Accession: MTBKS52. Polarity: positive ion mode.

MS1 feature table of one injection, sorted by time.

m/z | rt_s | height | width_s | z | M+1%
155.988 | 1085 | 2.1e1 | 10 | - | -
171.991 | 1085 | 2.8e1 | 5 | - | -
140.992 | 1085 | 1.9e1 | 5 | - | -
110.519 | 1086 | 1.7e1 | 4 | - | -
140.952 | 1086 | 1.6e1 | 4 | - | -
203.393 | 1086 | 1.1e1 | 4 | - | -
105.957 | 1086 | 1.1e1 | 5 | - | -
363.783 | 1086 | 2.4e1 | 8 | - | -
126.955 | 1086 | 1.5e1 | 3 | - | -
134.473 | 1086 | 1.2e1 | 4 | - | -
115.964 | 1087 | 4.8e1 | 14 | - | -
146.973 | 1087 | 1.1e1 | 6 | - | -
263.853 | 1088 | 2.7e1 | 4 | - | -
185.953 | 1088 | 2.3e1 | 6 | - | -
117.932 | 1088 | 2.1e1 | 9 | - | -
601.625 | 1088 | 1.1e1 | 4 | - | -
145.927 | 1088 | 3.7e1 | 7 | - | -
131.968 | 1088 | 1.5e1 | 10 | - | -
138.973 | 1088 | 1.4e1 | 5 | - | -
103.957 | 1088 | 1.0e1 | 4 | - | -
144.929 | 1089 | 1.3e1 | 4 | - | -
293.842 | 1089 | 5.5e1 | 4 | - | -
136.453 | 1089 | 1.1e1 | 3 | - | -
143.956 | 1090 | 4.8e1 | 5 | - | -
276.892 | 1090 | 2.1e1 | 4 | - | -
171.987 | 1090 | 2.0e1 | 4 | - | -
131.930 | 1090 | 1.1e1 | 5 | - | -
124.954 | 1091 | 1.1e1 | 4 | - | -
310.840 | 1091 | 3.5e1 | 10 | - | -
486.709 | 1091 | 1.1e1 | 3 | - | -
139.960 | 1092 | 6.0e1 | 13 | - | -
153.939 | 1092 | 1.6e1 | 3 | - | -
338.836 | 1093 | 4.8e1 | 5 | - | -
117.958 | 1093 | 1.5e1 | 5 | - | -
303.877 | 1094 | 2.0e1 | 2 | - | -
338.841 | 1095 | 3.9e1 | 4 | - | -
153.934 | 1096 | 2.1e1 | 4 | - | -
131.965 | 1097 | 1.4e1 | 3 | - | -
217.861 | 1097 | 1.3e1 | 5 | - | -
195.913 | 1097 | 1.5e1 | 6 | - | -
131.928 | 1097 | 1.1e1 | 4 | - | -
149.951 | 1098 | 1.9e1 | 4 | - | -
143.957 | 1098 | 3.6e1 | 5 | - | -
114.962 | 1098 | 3.5e1 | 4 | - | -
256.869 | 1099 | 1.2e1 | 4 | - | -
414.736 | 1100 | 3.1e1 | 4 | - | -
145.928 | 1101 | 4.6e1 | 6 | - | -
135.943 | 1101 | 1.4e1 | 5 | - | -
140.949 | 1101 | 1.3e1 | 5 | - | -
100.504 | 1101 | 1.1e1 | 6 | - | -
115.964 | 1101 | 2.6e1 | 4 | - | -
156.961 | 1103 | 1.4e1 | 6 | - | -
246.858 | 1103 | 4.2e1 | 2 | - | -
144.931 | 1103 | 1.3e1 | 4 | - | -
146.932 | 1103 | 1.2e1 | 4 | - | -
235.861 | 1104 | 1.5e1 | 3 | - | -
115.967 | 1105 | 1.8e1 | 4 | - | -
210.921 | 1105 | 1.0e1 | 3 | - | -
408.773 | 1106 | 1.5e1 | 5 | - | -
193.918 | 1106 | 4.2e1 | 6 | - | -
139.964 | 1106 | 3.8e1 | 3 | - | -
107.950 | 1108 | 1.1e1 | 3 | - | -
146.941 | 1108 | 1.3e1 | 5 | - | -
259.878 | 1108 | 1.2e1 | 4 | - | -
193.914 | 1109 | 3.8e1 | 5 | - | -
111.016 | 1109 | 1.0e1 | 6 | - | -
112.953 | 1109 | 1.7e1 | 4 | - | -
146.934 | 1109 | 1.6e1 | 10 | - | -
304.871 | 1110 | 1.0e1 | 4 | - | -
139.960 | 1110 | 3.5e1 | 10 | - | -
117.932 | 1111 | 3.7e1 | 24 | - | -
193.918 | 1113 | 3.5e1 | 4 | - | -
154.957 | 1113 | 1.1e1 | 7 | - | -
246.855 | 1114 | 2.2e1 | 2 | - | -
126.952 | 1114 | 1.0e1 | 5 | - | -
263.857 | 1114 | 2.2e1 | 6 | - | -
135.943 | 1115 | 1.9e1 | 12 | - | -
112.952 | 1116 | 1.3e1 | 3 | - | -
115.969 | 1116 | 1.0e1 | 3 | - | -
112.956 | 1118 | 1.5e1 | 2 | - | -
145.931 | 1121 | 4.4e1 | 10 | - | -
193.915 | 1121 | 3.5e1 | 10 | - | -
186.950 | 1121 | 3.2e1 | 3 | - | -
338.836 | 1122 | 1.6e1 | 6 | - | -
100.931 | 1123 | 1.8e1 | 9 | - | -
117.935 | 1123 | 3.7e1 | 4 | - | -
143.957 | 1123 | 3.6e1 | 24 | - | -
139.961 | 1124 | 3.1e1 | 6 | - | -
112.957 | 1124 | 1.0e1 | 11 | - | -
163.937 | 1125 | 1.3e1 | 4 | - | -
186.954 | 1126 | 3.0e1 | 8 | - | -
159.963 | 1126 | 2.1e1 | 5 | - | -
258.880 | 1127 | 3.8e1 | 10 | - | -
163.941 | 1129 | 1.4e1 | 3 | - | -
118.940 | 1130 | 5.3e1 | 29 | - | -
139.965 | 1130 | 2.4e1 | 6 | - | -
142.956 | 1131 | 2.8e1 | 6 | - | -
100.931 | 1131 | 1.5e1 | 19 | - | -
128.948 | 1132 | 4.4e1 | 7 | - | -
139.958 | 1132 | 2.5e1 | 5 | - | -
145.929 | 1133 | 4.5e1 | 6 | - | -
112.953 | 1133 | 1.4e1 | 3 | - | -
114.962 | 1135 | 1.7e1 | 6 | - | -
146.935 | 1135 | 2.0e1 | 9 | - | -
135.942 | 1136 | 2.9e1 | 10 | - | -
145.925 | 1137 | 4.8e1 | 5 | - | -
139.960 | 1137 | 2.4e1 | 9 | - | -
135.944 | 1138 | 2.7e1 | 6 | - | -
246.852 | 1138 | 1.0e1 | 4 | - | -
143.955 | 1139 | 3.5e1 | 10 | - | -
193.918 | 1139 | 1.5e1 | 5 | - | -
195.911 | 1139 | 1.2e1 | 5 | - | -
142.956 | 1140 | 2.6e1 | 12 | - | -
186.953 | 1140 | 2.7e1 | 6 | - | -
262.859 | 1140 | 1.4e1 | 4 | - | -
128.949 | 1141 | 5.2e1 | 9 | - | -
163.935 | 1141 | 1.8e1 | 3 | - | -
139.965 | 1141 | 1.7e1 | 5 | - | -
184.972 | 1141 | 1.2e1 | 5 | - | -
414.753 | 1144 | 1.2e1 | 3 | - | -
159.964 | 1145 | 1.6e1 | 3 | - | -
145.928 | 1145 | 4.7e1 | 17 | - | -
338.837 | 1146 | 1.4e1 | 4 | - | -
186.951 | 1147 | 3.0e1 | 9 | - | -
258.880 | 1147 | 1.5e1 | 4 | - | -
139.962 | 1147 | 1.8e1 | 5 | - | -
241.871 | 1148 | 1.2e1 | 4 | - | -
135.942 | 1150 | 3.1e1 | 6 | - | -
128.949 | 1153 | 4.4e1 | 6 | - | -
258.887 | 1153 | 1.8e1 | 4 | - | -
146.935 | 1153 | 1.6e1 | 7 | - | -
262.854 | 1154 | 1.1e1 | 4 | - | -
241.890 | 1154 | 1.0e1 | 2 | - | -
142.957 | 1155 | 1.7e1 | 9 | - | -
145.930 | 1158 | 4.4e1 | 7 | - | -
100.929 | 1160 | 1.7e1 | 4 | - | -
135.940 | 1161 | 3.2e1 | 12 | - | -
163.941 | 1164 | 1.5e1 | 10 | - | -
186.955 | 1165 | 2.5e1 | 9 | - | -
